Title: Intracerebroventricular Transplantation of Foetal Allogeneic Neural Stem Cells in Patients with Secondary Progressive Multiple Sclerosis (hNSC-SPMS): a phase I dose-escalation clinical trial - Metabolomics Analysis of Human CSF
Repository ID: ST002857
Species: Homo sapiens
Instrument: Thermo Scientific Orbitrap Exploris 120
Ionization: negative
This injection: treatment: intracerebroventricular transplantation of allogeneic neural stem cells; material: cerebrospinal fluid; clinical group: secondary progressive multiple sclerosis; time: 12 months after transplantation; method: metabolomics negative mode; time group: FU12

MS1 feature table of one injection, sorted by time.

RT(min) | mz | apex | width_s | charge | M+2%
2.03 | 337.2056 | 6.5e5 | 1 | - | -
2.03 | 302.0591 | 5.3e5 | 1 | - | -
2.03 | 819.5956 | 5.2e5 | 11 | - | -
2.03 | 223.7984 | 4.2e5 | 5 | - | -
2.03 | 854.5918 | 3.7e5 | 11 | 1 | -
2.03 | 316.0745 | 3.7e5 | 1 | - | -
2.03 | 309.1706 | 3.4e5 | 1 | - | -
2.03 | 167.0201 | 3.1e5 | 1 | - | -
2.03 | 225.7958 | 3.0e5 | 4 | - | -
2.03 | 285.1707 | 2.9e5 | 2 | - | -
2.03 | 869.6107 | 2.9e5 | 11 | - | -
2.03 | 317.0727 | 2.8e5 | 1 | - | -
2.03 | 435.2516 | 2.6e5 | 1 | - | -
2.03 | 269.0339 | 2.5e5 | 1 | - | -
2.03 | 341.1740 | 2.4e5 | 9 | - | -
2.03 | 790.5607 | 1.7e5 | 10 | - | -
2.03 | 864.5759 | 1.7e5 | 8 | - | -
2.03 | 182.9549 | 1.4e5 | 4 | - | -
2.03 | 367.2618 | 1.4e5 | 9 | - | -
2.03 | 773.5814 | 1.0e5 | 11 | - | -
2.03 | 98.9068 | 9.5e4 | 7 | - | -
2.03 | 524.2993 | 9.2e4 | 2 | - | -
2.03 | 455.2673 | 8.9e4 | 6 | - | -
2.03 | 724.5287 | 8.6e4 | 9 | - | -
2.03 | 768.5307 | 8.3e4 | 9 | - | -
2.03 | 449.0432 | 6.7e4 | 2 | - | -
2.03 | 389.2366 | 6.3e4 | 3 | - | -
2.04 | 270.2075 | 6.0e5 | 1 | - | -
2.04 | 427.0324 | 3.6e5 | 2 | - | -
2.04 | 134.8661 | 3.1e5 | 5 | - | -
2.04 | 136.8632 | 3.0e5 | 2 | - | -
2.04 | 656.1598 | 1.5e5 | 8 | - | -
2.04 | 391.0558 | 1.5e5 | 1 | - | -
2.04 | 433.0120 | 1.4e5 | 4 | - | -
2.04 | 429.0292 | 1.3e5 | 2 | - | -
2.04 | 125.8990 | 1.3e5 | 10 | - | -
2.04 | 867.5950 | 1.2e5 | 8 | - | -
2.04 | 361.2781 | 9.7e4 | 5 | - | -
2.04 | 454.0515 | 7.6e4 | 2 | - | -
2.04 | 219.0878 | 6.5e4 | 7 | - | -
2.04 | 251.1140 | 6.4e4 | 7 | - | -
2.04 | 417.1555 | 6.3e4 | 2 | - | -
2.04 | 214.8328 | 6.2e4 | 7 | - | -
2.04 | 473.2827 | 7.4e5 | 1 | - | -
2.04 | 134.8648 | 4.6e5 | 7 | - | -
2.04 | 175.0765 | 1.9e5 | 3 | - | -
2.04 | 812.5813 | 6.9e4 | 6 | - | -
2.04 | 893.6107 | 6.9e4 | 5 | - | -
2.05 | 277.1445 | 4.9e5 | 1 | - | -
2.05 | 417.2107 | 4.3e5 | 1 | - | -
2.05 | 820.5995 | 1.7e5 | 9 | 1 | -
2.05 | 155.8742 | 8.2e4 | 5 | - | -
2.05 | 163.0765 | 8.2e5 | 2 | 1 | -
2.05 | 417.3221 | 2.8e5 | 14 | - | -
2.05 | 843.5954 | 2.7e5 | 10 | - | -
2.05 | 283.0494 | 1.6e5 | 4 | - | -
2.05 | 353.2151 | 1.3e5 | 1 | - | -
2.05 | 669.1749 | 1.2e5 | 6 | - | -
2.05 | 191.0714 | 1.1e5 | 4 | - | -
2.05 | 870.6167 | 1.1e5 | 11 | - | -
2.05 | 780.5667 | 1.0e5 | 9 | - | -
2.05 | 265.0934 | 9.8e4 | 2 | - | -
2.05 | 276.1133 | 9.0e4 | 2 | - | -
2.05 | 241.0025 | 7.9e4 | 1 | - | -
2.05 | 269.8895 | 7.7e4 | 5 | - | -
2.05 | 761.5814 | 1.3e6 | 9 | - | -
2.05 | 357.0138 | 5.5e5 | 2 | - | -
2.05 | 241.0390 | 3.8e5 | 2 | - | -
2.05 | 256.0541 | 2.5e5 | 1 | - | -
2.05 | 866.5917 | 1.8e5 | 8 | - | -
2.05 | 750.5445 | 1.7e5 | 10 | - | -
2.05 | 335.1353 | 1.7e5 | 3 | - | -
2.05 | 247.8430 | 1.2e5 | 6 | - | -
2.05 | 359.0105 | 1.1e5 | 2 | - | -
2.05 | 276.1174 | 8.8e4 | 2 | - | -
2.05 | 811.5323 | 7.7e4 | 9 | - | -
2.05 | 852.6126 | 7.7e4 | 9 | - | -
2.05 | 83.0251 | 7.4e4 | 2 | - | -
2.05 | 789.6124 | 7.2e4 | 3 | - | -
2.05 | 212.8347 | 6.8e4 | 7 | - | -
2.06 | 215.1653 | 8.8e5 | 1 | - | -
2.06 | 841.5793 | 3.7e5 | 9 | - | -
2.06 | 227.1653 | 3.1e5 | 4 | - | -
2.06 | 305.0314 | 2.8e5 | 1 | - | -
2.06 | 469.2828 | 1.9e5 | 2 | - | -
2.06 | 245.8450 | 1.4e5 | 5 | - | -
2.06 | 65.0145 | 1.4e5 | 5 | - | -
2.06 | 826.5968 | 1.1e5 | 7 | 1 | -
2.06 | 243.1602 | 1.0e5 | 1 | - | -
2.06 | 814.5604 | 9.0e4 | 7 | 1 | -
2.06 | 794.5477 | 8.8e4 | 4 | - | -
2.06 | 282.9951 | 8.8e4 | 3 | - | -
2.06 | 820.5630 | 8.3e4 | 10 | - | -
2.06 | 851.5638 | 7.5e4 | 7 | - | -
2.06 | 800.5811 | 7.3e4 | 8 | - | -
2.06 | 445.1383 | 7.2e4 | 8 | - | -
2.06 | 89.9411 | 6.6e4 | 3 | - | -
2.06 | 353.0313 | 8.6e5 | 2 | 1 | -
2.06 | 401.3021 | 8.0e5 | 1 | - | -
2.06 | 631.1229 | 6.1e5 | 1 | - | -
2.06 | 793.5794 | 5.9e5 | 10 | - | -
2.06 | 489.2777 | 4.2e5 | 1 | - | -
2.06 | 387.2865 | 3.9e5 | 1 | - | -
2.06 | 291.0159 | 3.5e5 | 1 | - | -
2.06 | 177.0557 | 3.0e5 | 2 | - | -
2.06 | 352.0333 | 3.0e5 | 2 | - | -
2.06 | 487.2547 | 2.8e5 | 1 | - | -
2.06 | 443.1958 | 2.7e5 | 7 | - | -
2.06 | 473.2394 | 2.4e5 | 2 | - | -
2.06 | 829.5800 | 2.2e5 | 9 | - | -
2.06 | 554.3463 | 2.1e5 | 2 | - | -
2.06 | 792.5333 | 1.8e5 | 8 | - | -
2.06 | 284.2676 | 1.4e5 | 13 | - | -
2.06 | 832.6024 | 1.4e5 | 9 | - | -
2.06 | 281.0153 | 1.3e5 | 1 | - | -
2.06 | 540.3308 | 1.1e5 | 2 | - | -
2.06 | 241.2173 | 1.0e5 | 8 | - | -
2.06 | 794.5272 | 8.3e4 | 3 | - | -
2.06 | 319.0515 | 7.9e4 | 1 | - | -
2.06 | 670.1755 | 6.8e4 | 5 | - | -
2.06 | 132.9002 | 6.4e4 | 3 | - | -
2.06 | 384.1765 | 6.2e4 | 2 | - | -
2.07 | 521.1372 | 1.9e5 | 17 | - | -
2.07 | 367.2226 | 1.7e5 | 4 | - | -
2.07 | 177.0921 | 1.5e5 | 4 | - | -
2.07 | 593.1224 | 1.2e5 | 8 | - | -
2.07 | 343.1709 | 1.1e5 | 6 | - | -
2.07 | 248.0800 | 1.1e5 | 6 | - | -
2.07 | 285.2072 | 9.5e4 | 7 | - | -
2.07 | 103.9567 | 9.5e4 | 7 | - | -
2.07 | 856.6023 | 8.9e4 | 9 | - | -
2.07 | 261.9846 | 6.9e4 | 5 | - | -
2.07 | 271.8878 | 6.8e4 | 3 | - | -
2.07 | 593.3732 | 6.3e4 | 3 | - | -
2.07 | 804.6125 | 6.0e4 | 6 | - | -
2.07 | 237.1496 | 1.2e6 | 2 | 1 | -
2.07 | 255.2330 | 1.0e6 | 35 | - | -
2.07 | 275.1140 | 8.1e5 | 2 | - | -
2.07 | 229.1809 | 6.7e5 | 1 | - | -
2.07 | 237.0440 | 6.1e5 | 1 | - | -
2.07 | 189.0921 | 4.7e5 | 1 | - | -
2.07 | 180.9568 | 2.6e5 | 7 | - | -
2.07 | 473.4031 | 1.7e5 | 2 | - | -
2.07 | 353.0694 | 1.7e5 | 1 | - | -
2.07 | 715.1261 | 1.6e5 | 4 | - | -
2.07 | 426.1867 | 1.2e5 | 6 | - | -
2.07 | 149.9447 | 1.0e5 | 7 | - | -
2.07 | 167.1078 | 9.7e4 | 1 | - | -
2.07 | 743.5425 | 9.6e4 | 8 | - | -
2.07 | 749.5722 | 8.5e4 | 8 | - | -
2.07 | 327.2178 | 8.5e4 | 2 | - | -
2.07 | 420.1517 | 7.4e4 | 2 | - | -
2.07 | 408.2682 | 7.0e4 | 3 | - | -
2.07 | 371.0657 | 6.0e4 | 3 | - | -
2.08 | 716.5236 | 2.8e5 | 9 | - | -
2.08 | 215.0514 | 2.4e5 | 1 | - | -
2.08 | 147.9465 | 2.1e5 | 6 | - | -
2.08 | 419.2833 | 1.4e5 | 5 | - | -
2.08 | 381.1954 | 1.2e5 | 4 | - | -
2.08 | 283.1916 | 1.2e5 | 3 | - | -
2.08 | 379.0515 | 1.1e5 | 2 | - | -
2.08 | 393.1046 | 1.0e5 | 2 | - | -
2.08 | 302.0052 | 1.0e5 | 2 | - | -
2.08 | 163.0401 | 8.5e4 | 9 | - | -
2.08 | 201.9575 | 7.7e4 | 3 | - | -
2.08 | 253.1446 | 6.0e4 | 2 | - | -
2.08 | 339.1814 | 5.9e4 | 3 | - | -
2.08 | 213.1496 | 8.1e5 | 1 | 1 | -
2.08 | 301.0057 | 6.2e5 | 2 | - | -
2.08 | 123.9021 | 4.1e5 | 9 | - | -
2.08 | 403.3248 | 2.3e5 | 5 | - | -
2.08 | 421.0301 | 1.7e5 | 2 | - | -
2.08 | 462.1157 | 1.7e5 | 9 | - | -
2.08 | 253.2173 | 1.6e5 | 9 | - | -
2.08 | 852.5755 | 1.5e5 | 8 | - | -
2.08 | 281.2486 | 1.4e5 | 6 | - | -
2.08 | 305.1759 | 1.2e5 | 1 | - | -
2.08 | 430.1816 | 1.1e5 | 3 | - | -
2.08 | 219.1026 | 1.1e5 | 3 | - | -
2.08 | 404.2920 | 9.9e4 | 3 | - | -
2.08 | 467.2320 | 8.6e4 | 7 | - | -
2.08 | 303.0024 | 7.9e4 | 1 | - | -
2.08 | 224.8035 | 7.0e4 | 4 | - | -
2.08 | 191.1077 | 6.1e4 | 3 | - | -
2.09 | 371.1382 | 4.5e5 | 6 | - | -
2.09 | 271.1915 | 4.5e5 | 1 | - | -
2.09 | 306.1968 | 3.8e5 | 4 | - | -
2.09 | 804.1975 | 3.2e5 | 5 | 1 | 29
2.09 | 743.1393 | 2.6e5 | 5 | - | -
2.09 | 293.1757 | 2.4e5 | 1 | - | -
2.09 | 655.1592 | 2.4e5 | 8 | - | -
2.09 | 893.1559 | 1.7e5 | 1 | 1 | 78
2.09 | 729.1415 | 1.3e5 | 4 | 1 | 47
2.09 | 892.6071 | 1.3e5 | 7 | - | -
2.09 | 412.1710 | 1.3e5 | 6 | - | -
2.09 | 657.1569 | 1.0e5 | 2 | - | -
2.09 | 803.1066 | 8.9e4 | 3 | 1 | -
2.09 | 435.2782 | 8.6e4 | 2 | - | -
2.09 | 251.1653 | 8.1e4 | 1 | - | -
2.09 | 449.3123 | 6.3e4 | 2 | - | -
